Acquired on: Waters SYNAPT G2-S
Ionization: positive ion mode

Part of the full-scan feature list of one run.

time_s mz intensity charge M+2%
735 383.258 2.1e2 - -
735 154.111 2.0e2 - -
735 476.177 1.5e2 - -
737 439.351 3.2e2 - -
737 237.219 3.1e2 - -
737 249.181 2.5e2 - -
737 230.139 2.2e2 - -
737 213.110 1.9e2 - -
738 101.958 3.2e2 - -
738 579.366 3.1e2 - -
738 207.170 2.8e2 - -
738 70.058 2.4e2 - -
738 669.651 2.2e2 - -
738 366.141 2.2e2 - -
739 355.230 2.8e2 - -
739 551.449 2.1e2 - -
739 145.949 1.8e2 - -
741 350.258 4.3e2 - -
741 214.250 3.3e2 - -
741 253.216 2.9e2 - -
743 593.348 3.8e2 - -
743 752.616 3.6e2 - -
743 593.362 3.5e2 - -
743 83.078 2.7e2 - -
743 601.461 2.7e2 - -
743 85.069 2.6e2 - -
743 495.257 2.5e2 - -
743 158.090 2.1e2 - -
746 479.278 4.3e2 - -
746 197.125 3.3e2 - -
746 132.049 3.1e2 - -
748 312.325 3.1e2 - -
748 313.276 3.1e2 - -
748 245.877 2.8e2 - -
748 170.093 2.7e2 - -
749 291.232 4.7e2 - -
749 147.061 4.7e2 - -
749 459.283 4.5e2 - -
749 824.355 4.1e2 - -
749 247.240 3.9e2 - -
749 281.100 3.9e2 - -
749 639.421 3.6e2 - -
749 747.581 3.3e2 - -
749 237.181 2.3e2 - -
751 265.252 4.7e2 - -
751 236.167 4.3e2 - -
751 729.522 4.1e2 - -
751 411.151 3.2e2 - -
751 149.127 3.1e2 - -
751 309.187 3.1e2 - -
751 237.220 3.0e2 - -
751 289.217 2.8e2 - -
751 176.100 2.0e2 - -
752 281.248 4.4e2 - -
752 271.096 2.9e2 - -
752 255.232 2.7e2 - -
752 244.882 1.8e2 - -
754 245.224 3.6e2 - -
754 91.047 3.2e2 - -
754 175.144 2.9e2 - -
755 109.095 4.7e2 - -
755 720.558 3.0e2 - -
755 429.249 2.9e2 - -
755 219.208 2.4e2 - -
755 329.251 2.3e2 - -
759 250.177 3.6e2 - -
759 219.134 3.5e2 - -
759 439.351 3.5e2 - -
759 319.230 3.3e2 - -
759 522.612 2.7e2 - -
759 467.237 2.5e2 - -
759 150.061 2.1e2 - -
760 397.301 4.8e2 - -
760 140.989 3.9e2 - -
760 193.119 2.7e2 - -
761 241.885 4.2e2 - -
761 322.183 3.9e2 - -
761 295.203 3.3e2 - -
762 947.774 4.0e2 - -
762 139.117 2.8e2 - -
762 163.107 2.3e2 - -
764 730.525 4.8e2 - -
764 173.076 4.7e2 - -
764 72.074 4.1e2 - -
764 221.152 4.1e2 - -
764 669.650 3.8e2 - -
764 535.269 2.9e2 - -
766 929.748 3.8e2 - -
766 379.228 3.7e2 - -
766 199.178 3.7e2 - -
766 848.668 3.3e2 - -
766 176.101 3.2e2 - -
766 552.525 3.1e2 - -
766 135.086 3.0e2 - -
766 147.074 2.4e2 - -
766 848.554 2.3e2 - -
767 166.129 4.8e2 - -
767 760.606 4.7e2 - -
767 291.234 4.2e2 - -
767 840.336 3.9e2 - -
767 663.453 3.5e2 - -
767 365.212 3.0e2 - -
767 321.244 3.0e2 - -
771 367.267 3.5e2 - -
771 482.384 3.1e2 - -
771 614.081 2.2e2 - -
773 102.948 4.8e2 - -
773 702.534 4.6e2 - -
773 665.036 3.7e2 - -
773 551.355 3.5e2 - -
773 701.438 3.4e2 - -
773 583.490 3.4e2 - -
773 199.146 2.8e2 - -
773 213.886 2.8e2 - -
773 248.861 2.8e2 - -
775 87.997 4.8e2 - -
775 373.191 4.1e2 - -
775 359.244 4.1e2 - -
775 143.975 3.8e2 - -
775 203.100 3.7e2 - -
775 265.252 3.1e2 - -
777 91.498 4.0e2 - -
777 154.111 3.9e2 - -
777 399.283 3.9e2 - -
777 453.221 2.5e2 - -
779 365.139 4.5e2 - -
779 649.357 4.4e2 - -
779 145.949 3.8e2 - -
779 241.882 3.5e2 - -
779 703.521 3.3e2 - -
779 171.117 3.1e2 - -
779 111.050 2.9e2 - -
779 565.534 2.8e2 - -
781 419.289 4.6e2 - -
781 421.242 4.5e2 - -
781 752.619 3.3e2 - -
781 114.085 3.2e2 - -
781 521.336 3.1e2 - -
781 693.531 3.0e2 - -
781 99.048 2.7e2 - -
781 162.072 2.6e2 - -
784 208.116 3.9e2 - -
784 246.862 3.6e2 - -
784 201.108 2.5e2 - -
784 678.513 2.4e2 - -
786 340.362 3.6e2 - -
786 658.537 2.9e2 - -
786 152.089 2.7e2 - -
786 734.571 2.6e2 - -
786 495.257 2.1e2 - -
788 684.604 3.5e2 - -
788 692.514 3.4e2 - -
788 209.151 3.0e2 - -
788 150.061 2.5e2 - -
790 247.165 4.4e2 - -
790 121.056 3.9e2 - -
790 686.570 3.8e2 - -
790 499.350 3.5e2 - -
790 277.213 3.5e2 - -
790 368.274 2.5e2 - -
792 249.182 4.1e2 - -
792 281.100 3.7e2 - -
792 622.495 3.1e2 - -
792 607.408 2.6e2 - -
794 818.395 4.6e2 - -
794 749.572 3.3e2 - -
794 551.647 2.5e2 - -
797 377.332 4.5e2 - -
797 146.066 4.5e2 - -
797 147.074 4.0e2 - -
797 180.108 4.0e2 - -
797 93.038 3.5e2 - -
797 133.070 3.5e2 - -
797 702.529 3.0e2 - -
797 140.984 2.6e2 - -
799 706.543 4.6e2 - -
799 149.089 3.8e2 - -
799 591.238 3.7e2 - -
801 139.081 4.3e2 - -
801 656.554 4.1e2 - -
801 96.049 3.5e2 - -
801 824.355 3.4e2 - -
801 679.426 3.4e2 - -
801 205.105 2.9e2 - -
801 94.058 2.5e2 - -
803 701.436 4.0e2 - -
803 717.535 3.5e2 - -
803 72.074 2.9e2 - -
803 166.107 2.5e2 - -
805 615.465 3.9e2 - -
805 350.257 3.9e2 - -
805 459.289 3.3e2 - -
805 119.055 2.4e2 - -
809 159.062 4.4e2 - -
809 174.073 4.2e2 - -
809 142.092 4.1e2 - -
809 841.333 3.1e2 - -
809 281.050 3.0e2 - -
811 222.169 4.3e2 - -
811 535.351 4.1e2 - -
811 619.405 3.6e2 - -
811 703.529 3.3e2 - -
811 182.134 3.0e2 - -
811 309.207 2.3e2 - -
811 242.114 1.8e2 - -
813 463.411 4.6e2 - -
813 258.147 3.9e2 - -
815 178.129 4.3e2 - -
815 121.057 3.8e2 - -
815 232.153 3.7e2 - -
815 721.551 3.6e2 - -
815 222.131 3.4e2 - -
815 397.277 3.2e2 - -
815 577.395 3.2e2 - -
815 117.063 2.4e2 - -
817 137.086 4.7e2 - -
817 191.088 4.5e2 - -
817 354.288 4.2e2 - -
817 708.589 3.9e2 - -
817 583.484 3.5e2 - -
819 283.079 4.7e2 - -
819 735.548 3.9e2 - -
819 703.514 3.7e2 - -
819 93.038 3.2e2 - -
819 199.178 3.1e2 - -
822 457.303 4.7e2 - -
822 245.151 4.6e2 - -
822 123.049 4.5e2 - -
822 467.385 4.3e2 - -
822 583.491 4.2e2 - -
822 82.058 3.4e2 - -
822 397.300 3.1e2 - -
822 399.255 2.5e2 - -
824 138.061 4.8e2 - -
824 139.117 4.6e2 - -
824 614.464 4.4e2 - -
824 166.104 3.8e2 - -
824 234.167 3.3e2 - -
824 96.074 2.6e2 - -
824 700.583 2.6e2 - -
826 150.061 4.4e2 - -
826 720.560 4.2e2 - -
826 435.209 3.2e2 - -
826 123.073 3.1e2 - -
826 476.177 3.0e2 - -
828 164.096 4.4e2 - -
828 745.564 4.1e2 - -
828 664.547 4.1e2 - -
828 355.074 3.7e2 - -
828 745.626 3.3e2 - -
828 255.132 3.0e2 - -
828 261.131 2.5e2 - -
830 402.366 4.7e2 - -
830 678.496 3.7e2 - -
830 384.271 3.6e2 - -
830 283.265 3.5e2 - -
830 703.478 3.2e2 - -
830 186.074 2.9e2 - -
830 194.100 2.6e2 - -
830 158.090 2.5e2 - -
832 125.065 4.4e2 - -
832 177.092 3.7e2 - -
832 661.524 3.1e2 - -
832 201.109 2.8e2 - -
836 83.053 4.6e2 - -
836 250.176 4.4e2 - -
836 419.325 4.3e2 - -
836 365.209 4.0e2 - -
836 145.949 3.6e2 - -
836 113.084 3.4e2 - -
836 149.088 3.3e2 - -
836 168.108 3.1e2 - -
838 295.202 4.2e2 - -
838 355.288 2.5e2 - -
840 241.118 3.8e2 - -
840 327.203 3.7e2 - -
840 483.377 3.6e2 - -
840 176.114 3.4e2 - -
840 717.594 3.0e2 - -
840 234.134 2.9e2 - -
840 174.099 2.3e2 - -
842 208.151 4.8e2 - -
842 425.335 4.4e2 - -
842 154.092 4.4e2 - -
842 705.555 4.2e2 - -
842 206.101 3.8e2 - -
842 205.140 3.7e2 - -
842 993.826 3.2e2 - -
842 111.048 3.2e2 - -
842 490.227 2.9e2 - -
842 259.166 2.7e2 - -
844 162.073 4.5e2 - -
844 459.284 4.0e2 - -
844 665.486 4.0e2 - -
844 85.069 3.6e2 - -
844 824.354 3.4e2 - -
844 258.146 3.4e2 - -
844 233.075 3.4e2 - -
844 156.126 2.6e2 - -
846 221.149 4.7e2 - -
846 195.157 3.4e2 - -
846 96.049 2.8e2 - -
846 203.083 2.4e2 - -
846 148.070 2.1e2 - -
849 256.262 3.8e2 - -
849 698.619 3.3e2 - -
849 272.162 2.7e2 - -
849 625.486 1.8e2 - -
851 484.267 4.2e2 - -
851 430.398 3.4e2 - -
851 684.229 3.3e2 - -
851 313.215 3.2e2 - -
851 150.073 2.9e2 - -
853 731.547 4.1e2 - -
853 592.149 4.1e2 - -
853 703.524 3.9e2 - -
853 607.380 3.9e2 - -
853 526.411 3.8e2 - -
853 599.469 3.7e2 - -
853 775.626 3.7e2 - -
853 469.364 3.5e2 - -
853 707.522 3.4e2 - -
853 136.069 3.3e2 - -
853 93.038 3.0e2 - -
853 194.087 2.8e2 - -
853 275.162 2.5e2 - -
853 84.074 2.2e2 - -
855 702.524 4.2e2 - -
855 174.144 3.6e2 - -
855 763.600 3.6e2 - -
855 692.508 3.1e2 - -
855 731.609 3.1e2 - -
855 906.761 2.4e2 - -
857 748.583 4.5e2 1 -
857 707.510 4.4e2 - -
857 351.103 3.3e2 - -
857 717.548 3.2e2 - -
857 381.189 2.0e2 - -
860 597.104 4.5e2 - -
860 273.167 4.3e2 - -
860 137.088 4.0e2 - -
860 146.992 3.9e2 - -
860 142.092 3.7e2 - -
860 600.468 3.6e2 - -
860 191.101 3.0e2 - -
860 689.502 2.6e2 - -
862 785.314 3.9e2 - -
862 201.108 3.7e2 - -
862 205.104 3.1e2 - -
862 659.507 2.8e2 - -
862 736.550 2.5e2 - -
863 113.101 4.5e2 - -
863 684.601 4.4e2 - -
863 759.586 4.1e2 - -
863 841.328 3.9e2 - -
863 311.297 2.3e2 - -
865 394.881 4.7e2 - -
865 905.762 4.2e2 - -
865 577.222 4.0e2 - -
865 636.509 3.8e2 - -
865 993.821 3.8e2 - -
865 354.288 3.7e2 - -
866 378.906 4.5e2 - -
866 233.148 4.5e2 - -
866 355.076 3.8e2 - -
866 202.107 3.6e2 - -
866 158.091 3.2e2 - -
866 126.060 3.1e2 - -
868 613.079 4.8e2 - -
868 229.139 4.7e2 - -
868 133.071 3.9e2 - -
868 125.086 3.9e2 - -
868 593.361 3.8e2 - -
868 678.495 3.5e2 - -
868 410.856 2.8e2 - -
875 327.203 3.6e2 - -
875 127.960 2.0e2 - -
877 99.954 4.7e2 - -
877 96.965 4.7e2 - -
877 231.905 4.0e2 - -
877 143.990 3.8e2 - -
877 161.007 3.1e2 - -
881 125.957 3.3e2 - -
881 202.423 2.4e2 - -
883 141.929 3.9e2 - -
886 247.893 3.4e2 - -
888 172.129 3.0e2 - -
889 346.140 2.6e2 - -
889 203.989 2.5e2 - -
891 90.897 3.1e2 - -
